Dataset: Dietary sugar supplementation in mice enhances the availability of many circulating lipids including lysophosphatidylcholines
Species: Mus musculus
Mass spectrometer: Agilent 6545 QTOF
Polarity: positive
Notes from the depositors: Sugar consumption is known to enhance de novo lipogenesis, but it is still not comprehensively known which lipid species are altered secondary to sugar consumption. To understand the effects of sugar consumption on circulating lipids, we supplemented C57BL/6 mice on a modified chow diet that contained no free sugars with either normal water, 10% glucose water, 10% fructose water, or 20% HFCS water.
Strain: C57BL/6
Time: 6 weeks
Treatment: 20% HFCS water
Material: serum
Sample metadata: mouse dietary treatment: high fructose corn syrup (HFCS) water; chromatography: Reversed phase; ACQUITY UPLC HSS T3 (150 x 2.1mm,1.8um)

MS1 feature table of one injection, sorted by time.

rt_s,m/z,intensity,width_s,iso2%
348,512.4,7.0e2,9,-
348,1320.7,4.2e2,102,-
349,321.2,2.6e3,7,-
349,281.2,1.6e3,8,-
349,314.2,3.6e2,6,-
349,482.4,2.5e3,14,-
350,549.4,7.1e2,9,-
350,286.3,5.7e2,10,-
350,299.3,4.3e2,7,-
351,483.4,7.8e2,15,-
351,465.4,4.6e2,21,-
352,548.4,2.1e3,9,-
352,438.4,2.0e3,15,-
353,283.3,1.3e3,4,-
353,748.8,1.0e3,56,-
353,483.4,6.8e2,8,-
353,421.4,5.7e2,18,-
353,892.5,4.4e2,23,-
354,814.8,5.1e2,28,-
354,1342.7,3.6e2,14,-
355,314.3,5.1e2,9,-
355,562.3,4.5e2,6,-
356,283.3,1.1e3,2,-
357,195.1,3.9e2,4,-
357,515.4,3.5e2,4,-
357,468.4,9.9e2,8,-
359,338.4,6.5e2,11,-
359,412.9,3.6e2,13,-
359,1166.7,3.6e2,24,-
360,328.4,9.9e2,12,-
360,357.4,8.2e2,11,-
360,518.3,4.8e2,5,-
360,390.9,3.6e2,9,-
361,510.4,1.5e3,7,-
361,814.8,4.2e2,4,-
362,443.3,5.5e2,18,-
363,424.4,1.0e3,8,-
364,321.2,7.1e2,7,-
364,151.1,4.5e2,3,-
365,281.3,4.8e2,9,-
365,310.3,1.1e3,13,-
367,395.4,3.5e2,4,-
367,666.4,5.6e2,5,-
368,350.3,4.5e2,26,-
369,394.4,1.4e3,28,-
370,380.3,8.4e2,7,-
370,864.5,4.1e2,5,-
371,333.3,6.3e2,28,-
371,702.5,5.0e2,13,-
372,363.3,6.1e2,8,-
372,464.4,5.2e2,26,-
372,450.4,4.0e2,3,-
373,376.3,1.8e3,9,-
373,377.3,1.1e3,27,-
374,283.3,1.4e3,40,-
374,398.4,5.8e2,8,-
374,892.5,3.7e2,9,-
374,1298.7,3.4e2,13,-
374,220.2,8.3e2,8,-
374,455.5,6.7e2,9,-
375,441.4,1.8e3,8,-
375,792.8,7.4e2,80,-
375,257.3,4.2e2,7,-
375,658.5,8.5e2,16,-
376,462.8,3.7e2,8,-
377,572.4,3.6e2,33,-
377,528.4,3.7e2,8,-
378,508.4,9.6e2,7,-
378,319.3,7.7e2,11,-
379,358.4,5.8e2,7,-
380,659.5,4.9e2,11,-
381,394.4,3.7e2,4,-
382,489.2,7.7e2,7,-
382,440.4,4.8e2,6,-
382,430.4,7.4e2,7,-
383,590.3,2.6e3,7,-
383,511.2,6.7e2,8,-
384,433.2,2.3e3,6,-
384,336.3,1.5e3,3,-
384,321.2,7.7e2,7,-
384,506.2,5.9e2,7,-
385,591.3,8.1e2,8,-
385,275.3,4.1e2,5,-
385,533.3,3.6e2,2,-
385,440.4,6.9e2,2,-
387,396.4,4.0e2,4,-
387,614.5,1.2e3,14,-
387,336.3,5.8e2,3,-
388,440.4,1.0e3,4,-
388,636.4,8.4e2,11,-
389,335.3,1.3e3,11,-
389,572.4,3.5e2,18,-
390,374.3,1.7e3,10,-
390,1144.7,5.0e2,201,-
390,214.9,3.7e2,4,-
391,396.4,5.7e2,5,-
391,453.4,2.3e3,9,-
391,570.5,1.4e3,14,-
391,528.9,4.3e2,30,-
392,375.3,4.0e2,10,-
393,353.3,1.7e3,10,-
393,500.4,7.1e2,7,-
393,396.4,4.3e2,3,-
393,237.1,9.0e2,6,-
394,412.9,4.0e2,5,-
394,484.4,3.7e2,7,-
394,486.3,1.0e3,7,-
394,527.4,6.2e2,15,-
395,237.1,6.8e2,4,-
395,382.4,4.8e2,5,-
396,526.4,1.7e3,7,-
396,716.4,4.3e2,77,-
399,526.4,1.6e3,7,-
400,892.5,4.6e2,16,-
400,263.2,3.6e2,3,-
402,184.1,7.4e2,9,-
402,483.4,5.9e2,14,-
403,293.3,5.6e2,11,-
403,412.9,4.2e2,35,-
404,440.4,4.5e2,11,-
404,528.4,4.0e2,28,-
407,908.6,3.6e2,60,-
407,334.3,1.1e3,8,-
407,462.8,4.7e2,62,-
408,864.5,3.5e2,29,-
408,321.2,1.0e3,6,-
408,1342.7,3.9e2,9,-
409,283.3,1.7e3,44,-
409,482.4,1.7e3,15,-
409,411.2,2.1e3,9,-
410,498.3,1.5e3,8,-
411,512.3,8.5e2,8,-
411,443.3,4.0e2,10,-
412,412.2,5.4e2,8,-
412,748.8,1.0e3,38,-
414,430.4,3.6e2,2,-
414,1166.7,3.6e2,73,-
414,1012.7,3.6e2,8,-
416,257.3,3.6e2,10,-
416,892.5,3.5e2,7,-
417,315.2,5.1e2,6,-
417,438.4,1.3e3,15,-
418,307.3,3.8e2,5,-
418,528.9,3.6e2,6,-
418,239.2,5.4e2,16,-
420,195.1,4.6e2,7,-
420,672.4,4.3e2,26,-
422,650.4,2.6e3,12,-
422,482.3,9.3e2,7,-
423,498.3,6.5e2,6,-
423,512.3,5.0e2,6,-
424,411.2,9.6e2,7,-
424,528.4,3.7e2,24,-
426,394.4,6.6e2,13,-
426,990.7,4.5e2,94,-
427,572.4,4.0e2,13,-
429,151.1,5.1e2,4,-
431,352.3,8.6e2,8,-
432,892.5,3.5e2,8,-
432,546.4,1.2e3,8,-
432,439.4,5.0e2,7,-
432,335.3,4.1e2,3,-
433,722.3,6.7e2,8,-
433,374.3,4.8e2,3,-
434,184.1,5.5e2,8,-
434,616.5,3.5e2,11,-
434,374.3,3.5e2,3,-
435,292.3,6.1e2,6,-
435,214.9,4.1e2,4,-
436,672.5,4.0e2,4,-
438,792.8,7.0e2,30,-
439,420.3,8.3e2,7,-
439,412.9,3.8e2,8,-
439,425.3,4.3e2,5,-
440,171.1,6.3e2,7,-
442,608.4,6.6e2,13,-
443,727.4,6.0e2,3,-
444,460.5,5.4e2,11,-
444,848.5,4.8e2,191,-
444,628.5,6.5e2,9,-
445,710.4,1.8e3,8,-
445,875.5,3.9e2,5,-
445,752.4,2.6e3,7,-
445,918.6,1.9e3,8,20
445,892.5,5.0e2,48,-
446,697.3,7.5e2,9,-
446,973.0,4.5e2,3,-
446,888.5,4.3e2,7,-
446,835.3,6.5e2,7,-
446,874.5,5.8e2,8,-
447,1360.7,1.9e3,5,27
447,1290.6,1.2e3,5,29
447,813.3,6.6e2,7,-
447,581.2,5.7e2,6,-
447,972.5,5.3e2,3,-
447,847.5,5.0e2,8,-
447,696.4,7.6e2,9,-
447,754.4,3.5e2,5,-
448,683.4,8.9e2,8,-
448,989.2,3.9e2,6,-
